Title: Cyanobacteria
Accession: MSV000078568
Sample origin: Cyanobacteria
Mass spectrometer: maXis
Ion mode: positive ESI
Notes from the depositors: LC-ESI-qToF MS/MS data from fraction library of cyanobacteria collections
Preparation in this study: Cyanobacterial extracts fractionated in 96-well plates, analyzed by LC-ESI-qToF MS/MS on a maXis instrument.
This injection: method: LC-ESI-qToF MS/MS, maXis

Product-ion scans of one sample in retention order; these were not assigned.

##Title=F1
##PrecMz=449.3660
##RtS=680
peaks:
[149.0281, 23];
[195.1298, 16];
[231.0963, 21];
[365.1208, 16];
[367.1430, 23];
[381.2953, 22];
[382.1819, 17];
[390.8802, 19];
[393.2155, 30];
[398.4399, 21];
[415.8520, 26];
[430.4097, 17];
[442.9781, 17];
[446.2431, 32];
[447.1796, 32];
[447.3529, 21];
[447.3832, 34];
[449.3613, 999]

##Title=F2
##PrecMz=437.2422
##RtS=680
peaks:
[139.1485, 606];
[184.9381, 737];
[185.1249, 770];
[242.2791, 671];
[252.8681, 639];
[301.1689, 737];
[320.8857, 590];
[321.8740, 835];
[361.9673, 671];
[363.0663, 819];
[371.1696, 770];
[377.2449, 721];
[399.2031, 606];
[427.4913, 622];
[434.2809, 999];
[435.2865, 753];
[435.3539, 770];
[435.3913, 639]

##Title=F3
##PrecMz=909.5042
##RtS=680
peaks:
[494.5644, 129];
[495.5636, 52];
[497.3083, 112];
[498.3075, 49];
[517.2728, 61];
[773.5191, 999];
[774.5188, 348];
[775.5249, 61];
[776.5235, 43]

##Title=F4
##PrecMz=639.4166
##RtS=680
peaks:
[127.0398, 817];
[184.1108, 981];
[201.0485, 745];
[282.2778, 999];
[283.2751, 817];
[296.3288, 999];
[310.3142, 727];
[430.2239, 781];
[459.5508, 745];
[460.0160, 854];
[468.8085, 745];
[509.5663, 890];
[522.5784, 872];
[568.3873, 890];
[595.5367, 781];
[606.3974, 854];
[620.6788, 727];
[637.4041, 799]

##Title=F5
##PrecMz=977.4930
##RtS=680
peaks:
[158.9630, 291];
[159.0733, 87];
[226.9519, 621];
[231.0812, 120];
[497.3100, 368];
[498.3194, 97];
[522.6285, 89];
[557.2669, 104];
[773.5165, 999];
[773.5936, 94];
[774.5258, 541];
[775.5236, 229];
[776.5422, 112];
[796.5060, 90];
[841.5093, 189];
[931.4663, 184];
[932.4857, 150];
[933.4637, 87]

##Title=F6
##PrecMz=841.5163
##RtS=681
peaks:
[497.3089, 156];
[517.2767, 81];
[773.5198, 999];
[774.5230, 454];
[775.5245, 184];
[795.5026, 72];
[841.5101, 55]

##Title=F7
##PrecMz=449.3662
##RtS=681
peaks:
[141.1324, 146];
[149.0185, 127];
[214.2424, 155];
[243.9506, 133];
[309.3126, 168];
[350.3394, 120];
[363.1728, 133];
[369.1749, 146];
[379.2116, 124];
[393.2105, 241];
[416.7986, 146];
[443.4604, 168];
[446.4622, 140];
[446.7841, 133];
[447.2261, 349];
[447.2867, 203];
[447.3415, 143];
[449.3611, 999]

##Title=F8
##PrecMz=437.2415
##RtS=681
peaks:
[162.0163, 369];
[163.9984, 336];
[173.0874, 459];
[184.8885, 279];
[205.0075, 295];
[231.0723, 352];
[242.2934, 352];
[271.3249, 295];
[301.1761, 442];
[347.4100, 385];
[395.3753, 295];
[434.1965, 295];
[435.1591, 303];
[435.2075, 303];
[435.2813, 999]

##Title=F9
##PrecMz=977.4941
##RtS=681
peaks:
[153.1676, 60];
[158.9651, 232];
[177.0877, 57];
[226.9526, 572];
[259.0775, 66];
[299.0653, 83];
[341.1507, 59];
[351.0848, 71];
[497.3040, 129];
[517.2762, 123];
[773.5156, 999];
[774.5215, 405];
[775.5079, 120];
[796.5128, 76];
[841.5117, 137];
[842.4981, 115];
[931.4695, 76];
[944.1240, 62]

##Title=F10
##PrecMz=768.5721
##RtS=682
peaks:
[123.1269, 105];
[127.0402, 118];
[226.9527, 210];
[239.2381, 340];
[243.0872, 136];
[259.2036, 289];
[260.1999, 125];
[313.2727, 772];
[314.2781, 150];
[333.2420, 292];
[497.3079, 999];
[498.3140, 118];
[498.9057, 107];
[517.2759, 849];
[518.2808, 150];
[571.4728, 121];
[589.4808, 294];
[765.5108, 130]

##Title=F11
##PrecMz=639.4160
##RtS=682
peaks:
[156.0680, 83];
[259.1287, 79];
[265.9688, 84];
[270.9284, 79];
[283.2644, 84];
[362.9319, 91];
[396.2028, 88];
[413.3236, 79];
[435.8611, 138];
[447.3036, 71];
[553.3050, 75];
[569.3099, 156];
[571.3336, 86];
[606.6431, 75];
[607.3933, 75];
[607.9036, 78];
[637.3771, 107];
[639.4071, 999]

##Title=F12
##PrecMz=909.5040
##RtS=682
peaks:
[239.2361, 42];
[313.2689, 47];
[430.9062, 49];
[455.3243, 42];
[494.5650, 256];
[495.5644, 67];
[496.5901, 51];
[497.3105, 127];
[517.2704, 51];
[634.8883, 46];
[702.8624, 43];
[773.5160, 999];
[774.5225, 452];
[775.5233, 154];
[776.5267, 76]

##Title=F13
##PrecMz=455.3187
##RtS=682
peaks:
[171.0094, 84];
[179.1063, 91];
[229.2727, 98];
[239.1622, 82];
[317.1818, 86];
[336.1987, 89];
[358.1835, 93];
[379.1806, 82];
[389.1662, 84];
[391.1443, 87];
[408.1888, 76];
[419.7537, 78];
[435.2131, 82];
[452.5175, 999];
[453.2188, 107];
[453.5224, 740];
[453.7809, 71];
[455.3159, 450]

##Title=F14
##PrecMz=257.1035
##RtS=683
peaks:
[149.1301, 835];
[184.0973, 999];
[189.0859, 672];
[200.1267, 745];
[207.1816, 708];
[211.0873, 799];
[255.1241, 690]

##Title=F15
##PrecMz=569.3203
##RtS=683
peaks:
[90.9806, 85];
[134.9061, 96];
[158.9641, 255];
[226.9499, 531];
[227.9573, 103];
[269.8383, 126];
[294.9365, 163];
[296.3355, 80];
[362.9254, 303];
[399.1950, 90];
[430.9162, 328];
[438.1780, 80];
[497.2862, 117];
[510.5663, 124];
[548.5771, 78];
[566.6180, 133];
[567.6382, 131];
[569.3172, 999]

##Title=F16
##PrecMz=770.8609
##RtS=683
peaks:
[158.9662, 324];
[185.0472, 265];
[226.9518, 999];
[259.2309, 260];
[294.9472, 222];
[307.2226, 265];
[314.2733, 278];
[362.9354, 500];
[430.9157, 683];
[497.3077, 717];
[498.3071, 273];
[498.9091, 478];
[566.8881, 333];
[634.8885, 482];
[702.8629, 692];
[709.1529, 226];
[768.5585, 529];
[770.8596, 248]

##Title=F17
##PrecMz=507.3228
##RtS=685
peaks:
[122.0888, 102];
[129.9859, 89];
[183.1776, 93];
[248.1273, 99];
[254.2847, 89];
[265.9603, 95];
[268.2974, 89];
[282.3112, 93];
[382.2014, 89];
[391.2007, 112];
[403.2295, 106];
[437.2323, 377];
[441.2991, 133];
[442.2999, 235];
[459.2189, 127];
[466.4929, 241];
[504.3457, 93];
[507.3228, 999]

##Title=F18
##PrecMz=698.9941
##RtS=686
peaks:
[150.1309, 137];
[158.9633, 162];
[226.9519, 999];
[294.9482, 120];
[362.9237, 139];
[428.9537, 147];
[430.9139, 636];
[498.9023, 258];
[562.5428, 130];
[566.8900, 425];
[567.4724, 109];
[634.8727, 102];
[669.4658, 126];
[692.6636, 100];
[695.6085, 122];
[697.3648, 122];
[697.4327, 137];
[698.9910, 177]

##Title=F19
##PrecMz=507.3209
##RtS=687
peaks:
[121.0990, 106];
[250.2554, 130];
[282.3159, 116];
[306.8987, 104];
[318.2813, 116];
[424.1704, 106];
[437.2346, 332];
[441.3049, 142];
[442.2966, 150];
[454.2545, 112];
[466.4966, 118];
[492.4806, 174];
[504.3488, 134];
[504.5070, 128];
[505.1792, 116];
[505.3308, 132];
[505.5087, 202];
[507.3242, 999]

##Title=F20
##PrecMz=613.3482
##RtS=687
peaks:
[108.0794, 97];
[187.0608, 116];
[189.1627, 87];
[210.1170, 101];
[226.9481, 93];
[232.9851, 87];
[243.9411, 91];
[267.0113, 91];
[323.0428, 99];
[337.2979, 122];
[345.9868, 93];
[349.1927, 105];
[474.9652, 111];
[502.8899, 101];
[610.1937, 91];
[611.1807, 167];
[611.5842, 101];
[613.3414, 999]

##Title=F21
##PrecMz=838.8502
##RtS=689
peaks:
[122.0996, 87];
[129.9885, 105];
[158.9626, 167];
[218.9372, 81];
[226.9507, 999];
[265.9643, 84];
[285.1739, 84];
[362.9287, 83];
[430.9144, 300];
[468.3685, 84];
[498.9077, 208];
[566.8885, 324];
[605.9998, 84];
[634.8694, 167];
[702.8561, 278];
[771.4866, 145];
[772.4869, 110];
[813.8369, 83]

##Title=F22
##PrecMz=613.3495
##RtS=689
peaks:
[147.0713, 666];
[158.9602, 538];
[226.9557, 999];
[282.3176, 564];
[283.2657, 615];
[296.3318, 615];
[301.1961, 589];
[320.8590, 743];
[337.1146, 615];
[341.0360, 794];
[361.3386, 628];
[371.1730, 615];
[415.2469, 615];
[443.3044, 551];
[449.1567, 705];
[480.9952, 679];
[534.8468, 743];
[609.6733, 961]

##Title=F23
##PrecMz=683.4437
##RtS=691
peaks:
[149.0475, 413];
[221.9663, 413];
[226.9503, 810];
[259.1284, 405];
[264.2636, 491];
[297.2715, 430];
[356.2908, 396];
[362.9349, 465];
[436.2387, 405];
[447.9220, 448];
[544.4733, 396];
[613.3380, 999];
[658.3421, 413];
[680.4180, 387];
[680.4772, 551];
[681.4067, 525];
[681.4914, 387];
[681.6364, 405]

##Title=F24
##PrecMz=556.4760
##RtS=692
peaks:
[163.0920, 60];
[265.9650, 57];
[282.3245, 52];
[294.9561, 66];
[303.2585, 66];
[335.2574, 55];
[407.0029, 66];
[439.1826, 61];
[464.5132, 55];
[508.5404, 99];
[540.8893, 62];
[541.4171, 53];
[553.3497, 97];
[553.6152, 118];
[554.3646, 99];
[554.4940, 71];
[554.8412, 53];
[556.4687, 999]

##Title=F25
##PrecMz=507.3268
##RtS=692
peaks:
[111.0396, 111];
[142.0749, 111];
[155.0773, 141];
[256.2661, 228];
[284.2799, 114];
[307.1702, 109];
[414.7878, 171];
[437.2379, 270];
[438.2237, 116];
[440.1925, 148];
[464.2773, 121];
[469.3284, 161];
[494.7063, 134];
[503.2912, 121];
[504.2852, 126];
[505.3149, 146];
[505.4338, 151];
[507.3237, 999]

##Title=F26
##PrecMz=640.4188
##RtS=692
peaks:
[107.0772, 416];
[133.9853, 416];
[136.1131, 466];
[158.9678, 441];
[188.9792, 391];
[199.1003, 416];
[226.9504, 433];
[252.8774, 425];
[265.9585, 999];
[281.0518, 375];
[301.1722, 391];
[315.1005, 400];
[376.2018, 391];
[430.9189, 508];
[521.5823, 491];
[536.3396, 416];
[569.3105, 582];
[638.4460, 533]

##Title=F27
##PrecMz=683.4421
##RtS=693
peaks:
[100.1137, 343];
[197.9744, 288];
[216.9129, 294];
[226.9499, 999];
[235.9225, 300];
[291.8845, 276];
[293.2223, 343];
[362.9235, 312];
[419.2270, 319];
[477.8359, 288];
[495.2550, 374];
[496.2564, 288];
[544.4775, 288];
[546.8532, 331];
[613.3474, 288];
[614.3385, 448];
[680.4725, 282];
[681.6355, 288]

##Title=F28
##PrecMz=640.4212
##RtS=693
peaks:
[108.0815, 196];
[226.9491, 262];
[259.9265, 204];
[265.9610, 283];
[283.2714, 320];
[362.9336, 337];
[401.9373, 212];
[405.2177, 246];
[447.9090, 191];
[500.8960, 221];
[532.5341, 200];
[569.3163, 341];
[570.3192, 254];
[573.8517, 233];
[597.4853, 204];
[620.6689, 196];
[638.6730, 271];
[640.4152, 999]

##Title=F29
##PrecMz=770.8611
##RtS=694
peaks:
[158.9649, 171];
[171.0713, 95];
[226.9525, 999];
[274.1935, 106];
[333.2299, 89];
[362.9336, 136];
[363.9243, 84];
[391.3082, 91];
[430.9145, 269];
[497.3096, 93];
[498.8999, 302];
[512.3543, 91];
[566.8854, 360];
[573.1979, 87];
[634.8795, 127];
[732.4229, 87];
[766.5190, 106];
[767.4108, 87]

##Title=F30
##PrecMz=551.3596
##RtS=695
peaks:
[129.9825, 79];
[163.0383, 101];
[254.2833, 113];
[303.1504, 92];
[416.3827, 79];
[433.3245, 79];
[465.2497, 94];
[481.2650, 371];
[483.2614, 95];
[508.5428, 315];
[509.5465, 164];
[515.2777, 86];
[547.3086, 81];
[548.5748, 374];
[549.2146, 81];
[549.2970, 90];
[549.5812, 216];
[551.3561, 999]

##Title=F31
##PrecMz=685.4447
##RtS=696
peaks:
[158.9623, 7];
[226.9510, 18];
[269.1849, 6];
[288.1363, 5];
[304.3202, 6];
[317.1035, 6];
[430.9164, 7];
[440.2074, 7];
[496.2947, 6];
[538.1898, 5];
[541.5703, 5];
[664.5206, 5];
[683.2490, 6];
[683.4337, 115];
[685.4370, 999]

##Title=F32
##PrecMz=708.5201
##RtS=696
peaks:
[226.9497, 78];
[383.1436, 92];
[384.1559, 62];
[439.1986, 359];
[440.2120, 128];
[495.2655, 999];
[496.2660, 387];
[497.2718, 80];
[551.3270, 456];
[552.3308, 233];
[553.3385, 88];
[607.3839, 210];
[608.3992, 149];
[663.4569, 859];
[664.4541, 426];
[704.8004, 113];
[706.5030, 109];
[708.5106, 833]

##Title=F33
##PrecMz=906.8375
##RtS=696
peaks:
[158.9617, 142];
[226.9512, 999];
[244.2582, 104];
[245.0985, 292];
[362.9273, 315];
[430.9084, 271];
[492.2599, 111];
[498.9026, 152];
[566.8848, 213];
[634.8677, 165];
[636.8843, 110];
[702.8712, 221];
[741.8954, 142];
[770.8609, 242];
[838.8369, 136];
[903.5778, 254];
[904.5592, 302];
[906.8392, 131]

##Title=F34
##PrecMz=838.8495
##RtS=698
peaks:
[158.9614, 137];
[173.0785, 999];
[174.0843, 145];
[175.1203, 103];
[176.1449, 106];
[177.1358, 79];
[226.9502, 542];
[337.1548, 61];
[362.9237, 98];
[430.9135, 114];
[469.9310, 69];
[498.9040, 92];
[511.8326, 69];
[566.8900, 268];
[634.8821, 165];
[685.4345, 166];
[702.8547, 131];
[771.4912, 104]

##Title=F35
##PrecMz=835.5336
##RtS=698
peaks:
[173.0777, 999];
[174.0825, 101];
[200.9551, 40];
[226.9507, 266];
[265.9615, 48];
[362.9266, 52];
[430.9146, 56];
[498.8950, 85];
[566.8902, 107];
[634.8827, 86];
[702.8610, 107];
[770.8532, 40];
[771.4813, 60];
[771.8672, 46]

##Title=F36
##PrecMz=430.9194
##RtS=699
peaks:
[53.0511, 76];
[90.9973, 98];
[130.0174, 61];
[159.0037, 197];
[184.9376, 57];
[187.1231, 62];
[209.0965, 55];
[226.9598, 74];
[227.0084, 999];
[229.0276, 76];
[283.7404, 55];
[295.0133, 58];
[296.0489, 68];
[352.1825, 59];
[363.0155, 160];
[391.2206, 54];
[415.3589, 58];
[429.3449, 123]

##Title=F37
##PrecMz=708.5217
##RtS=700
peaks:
[439.4228, 223];
[440.4240, 74];
[495.5113, 778];
[496.5158, 255];
[497.5186, 59];
[551.6002, 427];
[552.6053, 162];
[607.6906, 162];
[608.6918, 100];
[663.7829, 999];
[664.7864, 549];
[665.7896, 153]

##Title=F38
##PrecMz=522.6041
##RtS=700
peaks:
[91.1168, 814];
[155.1392, 646];
[198.2280, 630];
[215.7700, 753];
[226.9232, 723];
[233.2310, 692];
[251.0843, 630];
[253.0010, 554];
[272.2631, 661];
[387.4014, 692];
[389.0371, 723];
[404.1531, 569];
[461.6669, 615];
[488.7218, 630];
[492.7873, 769];
[515.3261, 753];
[516.8185, 599];
[520.8367, 999]

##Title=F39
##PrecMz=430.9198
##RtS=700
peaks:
[75.0461, 91];
[149.0994, 61];
[159.0418, 271];
[160.0473, 61];
[184.9809, 69];
[190.9663, 82];
[227.0636, 999];
[259.2054, 63];
[294.1081, 56];
[295.0856, 52];
[303.2145, 66];
[311.3488, 69];
[363.1031, 53];
[376.3919, 60];
[416.4703, 83];
[428.4542, 130];
[429.3811, 116]

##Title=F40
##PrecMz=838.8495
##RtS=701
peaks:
[159.0415, 250];
[173.1642, 999];
[174.1664, 100];
[176.2274, 163];
[177.2269, 115];
[227.0641, 779];
[266.0935, 92];
[295.0806, 83];
[363.1105, 127];
[431.1277, 96];
[499.1487, 79];
[567.1707, 261];
[635.1869, 101];
[685.7592, 76];
[703.2079, 154];
[771.2403, 71];
[771.8799, 91];
[781.8713, 70]

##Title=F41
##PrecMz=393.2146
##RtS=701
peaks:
[123.1459, 261];
[135.0364, 324];
[159.0094, 223];
[227.0059, 999];
[236.1917, 255];
[237.1900, 248];
[243.1962, 223];
[254.9411, 235];
[325.1378, 299];
[341.7748, 261];
[352.8998, 229];
[377.3684, 286];
[391.2885, 502]

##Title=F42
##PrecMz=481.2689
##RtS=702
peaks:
[159.0019, 963];
[211.0871, 928];
[236.0632, 767];
[243.1683, 820];
[251.7633, 713];
[315.2592, 892];
[357.1830, 642];
[415.3534, 678];
[441.4049, 999];
[478.4020, 713];
[478.5805, 696]

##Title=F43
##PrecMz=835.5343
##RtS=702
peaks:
[159.0026, 52];
[170.1957, 70];
[173.1217, 999];
[174.1268, 82];
[176.1918, 46];
[227.0062, 224];
[295.0124, 53];
[363.0164, 191];
[431.0177, 60];
[567.0245, 103];
[635.0346, 67];
[685.6066, 45];
[703.0388, 113];
[771.0454, 52]

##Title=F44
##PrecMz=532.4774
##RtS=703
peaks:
[158.9632, 80];
[226.9520, 289];
[362.9158, 41];
[529.3162, 105];
[529.5475, 45];
[529.8267, 125];
[530.3207, 78];
[530.5263, 999]

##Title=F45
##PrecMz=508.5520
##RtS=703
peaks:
[179.9964, 85];
[236.2366, 119];
[252.2657, 106];
[256.2615, 488];
[264.2689, 999];
[265.0726, 90];
[284.2936, 352];
[337.1434, 101];
[340.3547, 115];
[368.3902, 85];
[437.2309, 120];
[439.2345, 96];
[462.4627, 146];
[465.5255, 98];
[474.4640, 139];
[492.4753, 917];
[493.4787, 320];
[503.4465, 86]

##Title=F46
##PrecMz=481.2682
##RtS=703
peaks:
[193.1272, 528];
[226.2533, 700];
[226.9513, 614];
[252.2665, 528];
[254.2862, 914];
[256.9953, 585];
[347.9952, 585];
[349.1843, 628];
[420.2050, 528];
[439.2568, 557];
[439.8242, 628];
[441.3020, 542];
[442.2940, 999];
[443.2955, 585];
[465.5294, 642];
[478.5403, 585];
[479.2619, 614];
[479.5449, 714]

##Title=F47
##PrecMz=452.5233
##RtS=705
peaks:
[142.9826, 920];
[203.9202, 744];
[222.1888, 764];
[238.9035, 705];
[256.3040, 783];
[301.1861, 920];
[317.0858, 685];
[381.1710, 999];
[385.2697, 940];
[394.2202, 764];
[431.8395, 783];
[449.2247, 725];
[450.1950, 744];
[450.2364, 979]

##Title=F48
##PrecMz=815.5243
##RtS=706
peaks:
[122.0953, 436];
[150.1234, 871];
[151.1347, 390];
[156.1424, 353];
[158.9621, 638];
[187.0525, 413];
[226.9537, 999];
[239.2389, 346];
[265.9641, 323];
[388.8563, 428];
[401.9515, 331];
[430.9173, 398];
[446.8991, 360];
[498.9054, 331];
[676.9166, 346];
[745.4144, 383];
[751.4613, 360];
[813.6900, 346]

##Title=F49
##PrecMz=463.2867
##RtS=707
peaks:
[158.9623, 342];
[171.0619, 183];
[226.9522, 645];
[256.9713, 155];
[293.1384, 171];
[313.1792, 155];
[319.1350, 148];
[329.1282, 152];
[373.2212, 171];
[391.1924, 140];
[393.2096, 327];
[394.2057, 152];
[395.2140, 167];
[419.3195, 198];
[430.9067, 155];
[460.2865, 179];
[461.2898, 136];
[463.2928, 999]

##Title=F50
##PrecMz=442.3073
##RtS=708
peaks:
[158.9634, 268];
[177.1120, 268];
[226.9526, 346];
[233.1134, 281];
[275.1219, 235];
[296.3023, 242];
[315.1490, 294];
[359.2586, 242];
[398.0361, 229];
[399.2540, 333];
[406.2298, 314];
[423.3302, 294];
[439.2374, 490];
[439.5121, 451];
[442.3017, 999]

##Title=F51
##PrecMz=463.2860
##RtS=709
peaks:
[152.9832, 135];
[158.9667, 179];
[171.0674, 132];
[178.2052, 138];
[226.9548, 459];
[243.2930, 203];
[256.9525, 145];
[257.1376, 287];
[275.1686, 135];
[325.0656, 149];
[361.2008, 132];
[362.2077, 189];
[389.7183, 165];
[393.2110, 280];
[415.2019, 145];
[437.2809, 142];
[460.3107, 135];
[463.2850, 999]

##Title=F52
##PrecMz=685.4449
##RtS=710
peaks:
[131.0075, 53];
[158.9621, 50];
[177.1436, 53];
[178.1595, 44];
[200.9586, 44];
[201.0856, 47];
[226.9532, 226];
[354.2622, 41];
[362.9317, 52];
[430.9198, 49];
[467.3928, 60];
[472.9383, 62];
[485.5691, 42];
[582.5012, 49];
[683.4364, 999];
[683.5678, 78];
[683.6810, 44];
[685.4382, 895]

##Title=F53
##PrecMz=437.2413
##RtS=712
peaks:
[149.1301, 67];
[165.0064, 54];
[184.8933, 76];
[201.0709, 56];
[252.8710, 54];
[298.3534, 75];
[301.1755, 121];
[329.1883, 74];
[350.2606, 63];
[367.3220, 64];
[374.2778, 63];
[395.1887, 67];
[421.2753, 59];
[434.2538, 63];
[434.2899, 84];
[434.7060, 60];
[435.2913, 83];
[437.2361, 999]

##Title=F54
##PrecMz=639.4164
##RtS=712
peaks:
[181.0825, 42];
[188.9928, 44];
[257.1425, 49];
[259.1091, 38];
[282.3177, 39];
[301.1755, 69];
[310.3105, 41];
[414.2703, 51];
[425.2676, 42];
[497.2793, 63];
[499.2895, 43];
[554.3040, 73];
[569.3131, 87];
[570.4842, 49];
[591.2892, 48];
[636.2601, 44];
[637.3755, 49];
[639.4075, 999]

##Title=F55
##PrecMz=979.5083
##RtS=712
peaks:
[90.9787, 71];
[158.9643, 189];
[226.9524, 321];
[323.1942, 61];
[342.2575, 55];
[362.9283, 73];
[497.3095, 114];
[519.2932, 104];
[537.2958, 70];
[559.2713, 56];
[775.5331, 999];
[776.5322, 491];
[777.5402, 164];
[843.5097, 184];
[933.4935, 126];
[934.4854, 75];
[935.4687, 59];
[976.6107, 54]

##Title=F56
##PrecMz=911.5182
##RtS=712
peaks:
[494.5670, 62];
[495.5675, 42];
[497.3059, 199];
[520.2902, 43];
[775.5314, 999];
[776.5375, 451];
[777.5353, 153];
[778.5273, 40]

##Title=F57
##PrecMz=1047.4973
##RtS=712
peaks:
[158.9628, 87];
[226.9516, 156];
[294.9648, 57];
[313.2730, 62];
[362.9239, 78];
[430.9097, 50];
[475.3204, 47];
[497.3113, 121];
[498.8882, 50];
[519.2858, 64];
[519.3225, 53];
[537.3004, 77];
[775.5269, 999];
[776.5349, 480];
[777.5432, 127];
[798.5345, 49];
[1001.4701, 109];
[1002.3625, 48]

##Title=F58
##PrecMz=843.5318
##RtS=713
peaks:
[497.3064, 138];
[498.3152, 68];
[519.2950, 98];
[586.4498, 47];
[775.5339, 999];
[776.5367, 419];
[777.5375, 172];
[778.5385, 41];
[797.5153, 44];
[841.6910, 128]

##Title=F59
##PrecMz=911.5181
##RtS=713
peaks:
[494.5661, 180];
[495.5569, 73];
[497.3087, 123];
[519.2865, 131];
[775.5320, 999];
[776.5319, 489];
[777.5418, 265];
[778.5448, 40]

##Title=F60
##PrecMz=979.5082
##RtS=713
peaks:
[158.9636, 250];
[226.9514, 462];
[265.9695, 75];
[315.1084, 75];
[467.5374, 95];
[497.3110, 102];
[519.2895, 90];
[775.5352, 999];
[776.5380, 219];
[776.6730, 85];
[777.5297, 138];
[778.5372, 79];
[797.5189, 125];
[843.5171, 112];
[933.4733, 94];
[933.5060, 175];
[976.6269, 106];
[977.6204, 86]

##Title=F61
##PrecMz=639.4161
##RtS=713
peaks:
[158.9652, 62];
[162.1072, 77];
[165.0012, 55];
[218.0105, 67];
[245.0922, 68];
[256.2336, 58];
[283.2626, 88];
[363.9271, 88];
[391.1985, 78];
[432.9154, 55];
[482.5241, 55];
[508.5508, 83];
[567.8742, 70];
[569.3192, 80];
[570.4788, 68];
[578.3228, 65];
[607.8580, 75];
[639.4073, 999]

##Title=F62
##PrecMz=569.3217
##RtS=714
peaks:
[158.9629, 344];
[226.9516, 367];
[254.2844, 104];
[264.2893, 117];
[294.9408, 176];
[301.1719, 112];
[305.1536, 121];
[362.9260, 199];
[431.9080, 119];
[520.5737, 153];
[522.5457, 112];
[523.5714, 115];
[530.5376, 252];
[531.5381, 155];
[558.2307, 104];
[566.3412, 157];
[566.5470, 110];
[569.3140, 999]

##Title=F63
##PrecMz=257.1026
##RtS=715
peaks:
[105.9535, 57];
[155.1044, 63];
[187.0632, 70];
[211.9989, 101];
[240.2679, 63];
[255.1197, 79];
[255.1611, 57];
[255.1992, 75];
[257.0988, 999]

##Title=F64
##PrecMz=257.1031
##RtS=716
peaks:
[170.0941, 53];
[174.1202, 49];
[177.9676, 81];
[188.1044, 48];
[189.0884, 60];
[238.2330, 55];
[239.1509, 60];
[255.1897, 55];
[257.0993, 999]

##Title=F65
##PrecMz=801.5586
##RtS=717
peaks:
[147.1219, 20];
[203.0568, 22];
[226.9525, 102];
[313.2757, 36];
[341.2659, 29];
[430.9113, 54];
[497.3092, 189];
[498.3122, 30];
[498.8993, 30];
[499.3157, 20];
[545.3068, 102];
[546.3150, 43];
[664.8682, 21];
[737.4932, 24];
[790.2092, 21];
[799.4920, 35];
[799.5949, 27];
[801.5474, 999]

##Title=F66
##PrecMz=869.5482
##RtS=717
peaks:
[150.0232, 71];
[219.0048, 70];
[226.9528, 165];
[328.9569, 65];
[349.2069, 99];
[362.9223, 85];
[430.9142, 133];
[466.5334, 65];
[475.3267, 83];
[497.3075, 295];
[545.3068, 80];
[546.2912, 71];
[801.5488, 999];
[802.5467, 382];
[803.5549, 256];
[823.5295, 79];
[867.5524, 80];
[869.5549, 132]

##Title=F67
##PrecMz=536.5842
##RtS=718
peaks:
[226.9528, 645];
[238.2575, 250];
[254.2716, 271];
[256.2621, 250];
[263.2516, 245];
[265.9622, 999];
[282.3174, 369];
[284.2880, 255];
[309.8826, 276];
[323.9836, 245];
[476.9615, 260];
[492.5679, 390];
[494.5507, 281];
[494.9978, 250];
[518.5542, 250];
[533.3568, 442];
[534.3216, 333];
[534.5527, 260]

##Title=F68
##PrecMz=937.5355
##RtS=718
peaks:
[158.9675, 143];
[226.9538, 472];
[239.1831, 138];
[266.9717, 145];
[311.1381, 127];
[325.0735, 115];
[362.9246, 338];
[379.9201, 117];
[430.9158, 212];
[494.5659, 214];
[499.3226, 124];
[522.5969, 396];
[545.3170, 120];
[590.5919, 122];
[770.8624, 147];
[801.5499, 999];
[802.5533, 612];
[935.5572, 120]

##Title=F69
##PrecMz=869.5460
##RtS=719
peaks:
[134.0197, 81];
[158.9636, 145];
[189.1048, 83];
[226.9514, 525];
[227.9600, 84];
[242.9252, 88];
[330.9670, 84];
[362.9292, 125];
[364.9377, 88];
[430.9142, 258];
[497.3101, 190];
[702.8739, 99];
[801.5464, 999];
[802.5497, 513];
[803.5618, 154];
[804.5493, 94];
[823.5222, 122];
[867.5617, 106]

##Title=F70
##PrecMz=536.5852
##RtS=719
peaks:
[117.0442, 110];
[129.9884, 142];
[130.9865, 99];
[226.9502, 140];
[262.2547, 133];
[264.2698, 97];
[265.9633, 169];
[270.3196, 108];
[282.3174, 203];
[284.2993, 195];
[284.3375, 97];
[336.9176, 102];
[401.9457, 121];
[454.7967, 108];
[505.2885, 102];
[518.4893, 136];
[534.3561, 123];
[536.5786, 999]

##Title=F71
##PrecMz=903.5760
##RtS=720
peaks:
[158.9643, 193];
[226.9523, 695];
[362.9249, 190];
[420.8723, 109];
[473.2317, 104];
[498.8931, 152];
[515.2419, 106];
[566.8964, 173];
[575.2686, 382];
[576.2621, 192];
[577.2678, 211];
[634.8821, 129];
[660.2949, 167];
[661.3047, 548];
[662.3058, 243];
[663.3102, 118];
[770.8618, 207];
[903.5656, 999]

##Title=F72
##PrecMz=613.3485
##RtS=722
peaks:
[108.0781, 100];
[109.0989, 131];
[158.9713, 109];
[226.9528, 98];
[294.9227, 104];
[355.0865, 131];
[411.1013, 122];
[442.3045, 124];
[461.1826, 115];
[508.5476, 102];
[578.3339, 124];
[610.3636, 115];
[610.3945, 111];
[610.6448, 135];
[610.6843, 166];
[611.3245, 178];
[611.4810, 149];
[613.3443, 999]

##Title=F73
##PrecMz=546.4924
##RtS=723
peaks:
[150.0892, 91];
[237.0673, 108];
[287.1875, 95];
[295.1751, 84];
[297.2784, 89];
[298.3534, 87];
[357.2682, 82];
[393.2010, 89];
[441.3039, 82];
[442.3037, 97];
[481.2600, 398];
[503.2375, 93];
[504.3275, 82];
[543.1213, 95];
[544.1218, 149];
[544.3903, 151];
[544.5448, 156];
[546.4867, 999]

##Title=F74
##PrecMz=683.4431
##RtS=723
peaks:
[85.0659, 595];
[128.1480, 561];
[226.9510, 831];
[228.1406, 584];
[260.1353, 528];
[362.9308, 595];
[388.8601, 573];
[404.8414, 584];
[547.2817, 505];
[547.4921, 853];
[613.3264, 842];
[615.3448, 505];
[634.8790, 763];
[680.6291, 629];
[680.6894, 516];
[680.8939, 516];
[681.3953, 539];
[681.4398, 999]
